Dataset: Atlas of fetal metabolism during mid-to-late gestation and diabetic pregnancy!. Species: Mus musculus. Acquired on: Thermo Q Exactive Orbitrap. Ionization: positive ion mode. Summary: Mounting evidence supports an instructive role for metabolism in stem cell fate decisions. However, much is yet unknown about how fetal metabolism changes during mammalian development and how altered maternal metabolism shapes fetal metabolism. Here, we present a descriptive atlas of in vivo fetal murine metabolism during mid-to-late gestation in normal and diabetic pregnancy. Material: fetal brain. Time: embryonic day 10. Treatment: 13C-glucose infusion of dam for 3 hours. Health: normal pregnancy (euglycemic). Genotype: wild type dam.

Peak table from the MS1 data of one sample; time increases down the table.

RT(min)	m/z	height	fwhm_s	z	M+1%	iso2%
9.35	422.1219	8.9e3	16	-	-	-
9.35	360.8826	8.7e3	47	-	-	-
9.35	214.9474	7.4e3	13	-	-	-
9.35	167.0338	7.2e3	26	-	-	-
9.35	498.8078	6.8e3	16	-	-	-
9.35	370.2330	6.6e3	52	-	-	-
9.35	356.8861	6.0e3	20	-	-	-
9.35	353.2064	5.3e3	29	-	-	-
9.40	478.8344	3.1e4	33	-	-	-
9.40	380.8571	2.6e4	57	-	-	-
9.40	373.9106	2.2e4	64	-	-	-
9.40	273.0363	1.9e4	19	-	-	-
9.40	291.0471	1.3e4	16	-	-	-
9.40	313.0287	1.1e4	13	-	-	-
9.40	213.0476	1.0e4	13	-	-	-
9.40	205.1545	9.8e3	30	-	-	-
9.40	456.8386	9.6e3	19	-	-	-
9.40	416.8717	8.7e3	39	-	-	-
9.40	396.8600	8.6e3	29	-	-	-
9.40	304.0316	8.4e3	39	-	-	-
9.40	458.8603	7.4e3	16	-	-	-
9.40	184.1332	6.0e3	130	-	-	-
9.40	192.1593	5.4e3	37	-	-	-
9.46	226.0554	5.3e4	23	-	-	-
9.46	186.0160	3.0e4	23	-	-	-
9.46	231.0108	3.0e4	23	-	-	-
9.46	160.1079	1.8e4	37	-	-	-
9.46	665.0377	1.7e4	16	-	-	-
9.46	218.1384	8.4e3	277	-	-	-
9.46	308.0751	5.9e3	16	-	-	-
9.51	584.0878	1.2e5	20	1	50	-
9.51	212.0579	6.9e4	30	-	-	-
9.51	405.0085	6.2e4	20	1	23	14
9.51	291.1293	4.8e4	20	1	24	-
9.51	590.1080	4.3e4	20	1	32	-
9.51	586.0944	4.3e4	20	-	-	-
9.51	587.0977	4.2e4	20	1	53	-
9.51	589.0432	2.5e4	20	1	54	-
9.51	589.1046	2.0e4	20	-	-	-
9.51	104.0928	1.3e4	24	-	-	-
